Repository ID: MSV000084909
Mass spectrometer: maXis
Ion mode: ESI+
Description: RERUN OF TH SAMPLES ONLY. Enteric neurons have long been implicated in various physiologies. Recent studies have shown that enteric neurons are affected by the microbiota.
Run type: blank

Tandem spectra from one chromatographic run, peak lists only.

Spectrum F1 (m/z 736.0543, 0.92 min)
115.0380; 13 | 622.0325; 5 | 644.0121; 100 | 645.0154; 19

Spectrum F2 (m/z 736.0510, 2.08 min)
115.0372; 12 | 644.0102; 100 | 645.0157; 12 | 646.0101; 5

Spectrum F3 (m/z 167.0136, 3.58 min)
79.0553; 4 | 84.9614; 100 | 85.9648; 5 | 102.9721; 11 | 124.0879; 10

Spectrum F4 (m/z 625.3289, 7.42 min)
393.9735; 2 | 455.9866; 3 | 475.9957; 2 | 477.9900; 5 | 540.0063; 10 | 541.0105; 2 | 558.0165; 4 | 622.0287; 100 | 623.0336; 28 | 625.3349; 7

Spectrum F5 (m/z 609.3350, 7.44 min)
607.3199; 7 | 609.3390; 100

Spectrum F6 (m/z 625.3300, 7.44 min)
331.9575; 2 | 393.9704; 4 | 455.9900; 3 | 475.9926; 2 | 477.9901; 5 | 540.0059; 13 | 558.0157; 5 | 622.0284; 100 | 623.0325; 25 | 625.3328; 4

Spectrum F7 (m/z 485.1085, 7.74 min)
80.9474; 6 | 128.9531; 4 | 410.8613; 5 | 485.1112; 100

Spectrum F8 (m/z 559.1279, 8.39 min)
80.9498; 5 | 158.9646; 6 | 224.0710; 4 | 267.0014; 4 | 301.0665; 5 | 301.2144; 7 | 357.0639; 5 | 559.1303; 100

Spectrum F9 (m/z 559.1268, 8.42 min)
226.9539; 2 | 355.0679; 2 | 552.6516; 1 | 559.1306; 100

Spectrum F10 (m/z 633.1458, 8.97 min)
184.8885; 3 | 198.8590; 2 | 223.0636; 3 | 242.8481; 2 | 285.0144; 4 | 299.0639; 3 | 355.0700; 2 | 357.0700; 4 | 358.0705; 3 | 633.1486; 100

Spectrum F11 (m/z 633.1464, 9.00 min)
223.0654; 3 | 266.9990; 2 | 287.0105; 2 | 299.0633; 2 | 301.0601; 2 | 356.0743; 3 | 357.0728; 7 | 361.0248; 2 | 371.1028; 2 | 633.1508; 100

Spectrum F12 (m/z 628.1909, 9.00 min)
223.0647; 40 | 225.0432; 18 | 267.0005; 15 | 281.0520; 16 | 285.0117; 29 | 299.0632; 36 | 355.0723; 100 | 356.0729; 36 | 359.0285; 16 | 371.1021; 24

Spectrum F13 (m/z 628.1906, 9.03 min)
223.0651; 35 | 266.9992; 15 | 281.0526; 18 | 285.0147; 15 | 299.0609; 41 | 355.0689; 100 | 356.0705; 44 | 357.0675; 15 | 359.0333; 16 | 371.0993; 34

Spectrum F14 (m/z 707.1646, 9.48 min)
223.0629; 2 | 225.0620; 4 | 285.0088; 2 | 299.0631; 2 | 342.7715; 2 | 355.0711; 3 | 356.0694; 2 | 357.0652; 7 | 430.0909; 2 | 707.1685; 100

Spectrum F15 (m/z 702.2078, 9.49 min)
223.0641; 56 | 225.0422; 19 | 299.0628; 37 | 341.0161; 20 | 355.0703; 100 | 356.0695; 35 | 357.0689; 21 | 359.0302; 34 | 371.1032; 37 | 429.0880; 16

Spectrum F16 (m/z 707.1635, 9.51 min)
223.0641; 2 | 355.0675; 3 | 356.0712; 3 | 357.0686; 5 | 358.0682; 2 | 359.0284; 2 | 360.0302; 2 | 371.1083; 2 | 373.0996; 2 | 707.1675; 100

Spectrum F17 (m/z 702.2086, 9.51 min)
223.0646; 31 | 267.0035; 18 | 281.0525; 17 | 285.0117; 18 | 299.0614; 31 | 355.0706; 100 | 356.0726; 31 | 359.0280; 39 | 371.1021; 31 | 429.0960; 17

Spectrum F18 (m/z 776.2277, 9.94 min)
223.0636; 28 | 281.0526; 20 | 285.0093; 21 | 299.0637; 44 | 341.0175; 19 | 355.0705; 100 | 356.0721; 30 | 359.0307; 21 | 371.1017; 36 | 429.0900; 24

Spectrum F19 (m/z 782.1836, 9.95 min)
300.0619; 5 | 355.0645; 7 | 356.0679; 9 | 357.0658; 11 | 358.0645; 6 | 360.0305; 4 | 361.0324; 3 | 373.0979; 4 | 432.0838; 3 | 782.1852; 100

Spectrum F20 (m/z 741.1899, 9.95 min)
147.0676; 30 | 149.0447; 36 | 225.0424; 21 | 239.0956; 36 | 281.0549; 32 | 299.0636; 100 | 300.0635; 34 | 355.0691; 27 | 359.0286; 55 | 415.0374; 35

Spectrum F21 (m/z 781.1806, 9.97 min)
223.0635; 6 | 299.0615; 9 | 300.0637; 6 | 355.0695; 14 | 356.0697; 12 | 357.0678; 12 | 359.0290; 7 | 361.0252; 7 | 371.1019; 6 | 781.1863; 100

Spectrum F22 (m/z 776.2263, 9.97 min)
223.0639; 33 | 281.0544; 17 | 299.0632; 34 | 355.0713; 100 | 356.0723; 27 | 357.0680; 19 | 359.0282; 35 | 371.1015; 38 | 372.1017; 16 | 429.0874; 19

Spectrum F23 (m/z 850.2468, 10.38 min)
223.0641; 26 | 285.0113; 15 | 299.0626; 27 | 355.0710; 100 | 356.0708; 36 | 357.0691; 21 | 359.0293; 24 | 371.1016; 41 | 372.1019; 15 | 429.0890; 26

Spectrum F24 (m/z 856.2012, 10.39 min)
299.0636; 18 | 355.0710; 45 | 356.0725; 42 | 357.0703; 55 | 358.0681; 23 | 361.0283; 16 | 371.1055; 14 | 372.1045; 18 | 373.1020; 18 | 856.2082; 100

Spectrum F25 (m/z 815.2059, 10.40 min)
221.0855; 18 | 239.0960; 30 | 281.0517; 23 | 285.0109; 26 | 299.0621; 50 | 355.0703; 100 | 356.0703; 25 | 357.0700; 18 | 359.0306; 16 | 415.0367; 21

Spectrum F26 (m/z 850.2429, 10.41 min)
223.0645; 19 | 281.0518; 14 | 285.0107; 15 | 299.0636; 28 | 355.0704; 100 | 356.0711; 34 | 357.0690; 14 | 359.0297; 28 | 371.1014; 39 | 429.0900; 20

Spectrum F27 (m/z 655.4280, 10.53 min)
82.9490; 2 | 195.0964; 2 | 417.2354; 4 | 418.2441; 5 | 445.2736; 29 | 446.2741; 11 | 460.2952; 88 | 461.2981; 28 | 462.3008; 5 | 655.4338; 100

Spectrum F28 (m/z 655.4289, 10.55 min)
228.1533; 5 | 237.1075; 4 | 443.2969; 4 | 445.2786; 14 | 446.2768; 6 | 460.2952; 78 | 461.2987; 34 | 462.3087; 6 | 478.3020; 4 | 655.4337; 100

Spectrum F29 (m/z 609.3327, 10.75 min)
82.9459; 10 | 124.0870; 5 | 149.0970; 4 | 209.0812; 6 | 223.0893; 4 | 237.1100; 6 | 253.1051; 5 | 307.1143; 4 | 607.3205; 8 | 609.3379; 100

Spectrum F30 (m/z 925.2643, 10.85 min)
285.0107; 13 | 299.0616; 23 | 355.0705; 100 | 356.0710; 30 | 357.0685; 18 | 359.0297; 27 | 371.1010; 48 | 372.1021; 19 | 429.0892; 35 | 445.1219; 17

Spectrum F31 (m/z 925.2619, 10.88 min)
299.0626; 28 | 355.0706; 100 | 356.0723; 33 | 357.0679; 25 | 359.0280; 28 | 371.1017; 47 | 373.0970; 14 | 429.0891; 38 | 430.0903; 16 | 445.1173; 14

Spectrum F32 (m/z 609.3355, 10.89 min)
205.0888; 5 | 209.0780; 6 | 281.1387; 10 | 307.1523; 7 | 311.1445; 5 | 437.1901; 5 | 607.3418; 8 | 609.3400; 100

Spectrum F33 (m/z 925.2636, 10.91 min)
223.0639; 19 | 299.0608; 20 | 341.0203; 17 | 355.0695; 100 | 356.0701; 42 | 357.0665; 21 | 359.0301; 32 | 371.1016; 49 | 372.1030; 18 | 429.0872; 38

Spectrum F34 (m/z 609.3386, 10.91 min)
124.0869; 5 | 179.0663; 6 | 181.0871; 8 | 263.1300; 5 | 323.1558; 6 | 363.1817; 8 | 607.3216; 9 | 609.3389; 100

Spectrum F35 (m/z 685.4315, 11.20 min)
685.4356; 100

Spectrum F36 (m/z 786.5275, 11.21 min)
122.0979; 18 | 124.0874; 100 | 495.2672; 16 | 496.2678; 10 | 551.3300; 37 | 552.3322; 19 | 607.3904; 36 | 608.3993; 18 | 663.4543; 38 | 664.4576; 21

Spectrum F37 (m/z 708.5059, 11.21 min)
495.2638; 70 | 496.2733; 20 | 551.3297; 97 | 552.3298; 31 | 607.3899; 100 | 608.3926; 47 | 609.3998; 10 | 663.4559; 80 | 664.4567; 28 | 665.4569; 11

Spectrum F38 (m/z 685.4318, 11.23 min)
685.4354; 100

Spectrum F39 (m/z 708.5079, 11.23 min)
439.2102; 13 | 495.2673; 93 | 496.2703; 34 | 551.3293; 83 | 552.3325; 27 | 553.3312; 10 | 607.3942; 100 | 608.3954; 50 | 663.4523; 80 | 664.4573; 42

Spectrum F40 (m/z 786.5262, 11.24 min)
122.0977; 12 | 124.0880; 100 | 495.2660; 28 | 496.2716; 9 | 551.3288; 34 | 552.3330; 16 | 607.3898; 38 | 608.3947; 18 | 663.4514; 32 | 664.4562; 17

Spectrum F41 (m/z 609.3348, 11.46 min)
80.9495; 6 | 82.9463; 6 | 123.0445; 6 | 191.0298; 6 | 196.8661; 6 | 197.0804; 9 | 198.8604; 5 | 437.1955; 5 | 607.3137; 7 | 609.3421; 100

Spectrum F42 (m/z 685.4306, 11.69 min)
80.9489; 7 | 132.9872; 2 | 181.0835; 2 | 245.0761; 2 | 254.8247; 5 | 256.8222; 5 | 429.0798; 2 | 683.5465; 2 | 683.6407; 3 | 685.4360; 100

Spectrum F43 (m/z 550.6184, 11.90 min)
80.9480; 100 | 123.0417; 56 | 138.9066; 57 | 140.9035; 71 | 175.0362; 56 | 181.0845; 69 | 196.8660; 68 | 206.8954; 51 | 256.8233; 80 | 547.3510; 61

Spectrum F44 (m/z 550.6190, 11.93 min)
80.9495; 84 | 123.0425; 75 | 132.9881; 69 | 147.0056; 53 | 191.0346; 60 | 198.8639; 67 | 254.8256; 70 | 256.8203; 100 | 267.1171; 72 | 315.1928; 84

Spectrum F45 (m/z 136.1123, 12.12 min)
64.9301; 5 | 80.0609; 2 | 93.0621; 3 | 95.0869; 2 | 106.0662; 11 | 120.0825; 40 | 121.0897; 100 | 122.0927; 8 | 134.0995; 3 | 136.1134; 52

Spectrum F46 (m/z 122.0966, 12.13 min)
77.0401; 5 | 79.0557; 12 | 81.0715; 2 | 95.0504; 2 | 105.0455; 3 | 106.0664; 22 | 107.0737; 21 | 108.0779; 2 | 120.0820; 9 | 122.0975; 100
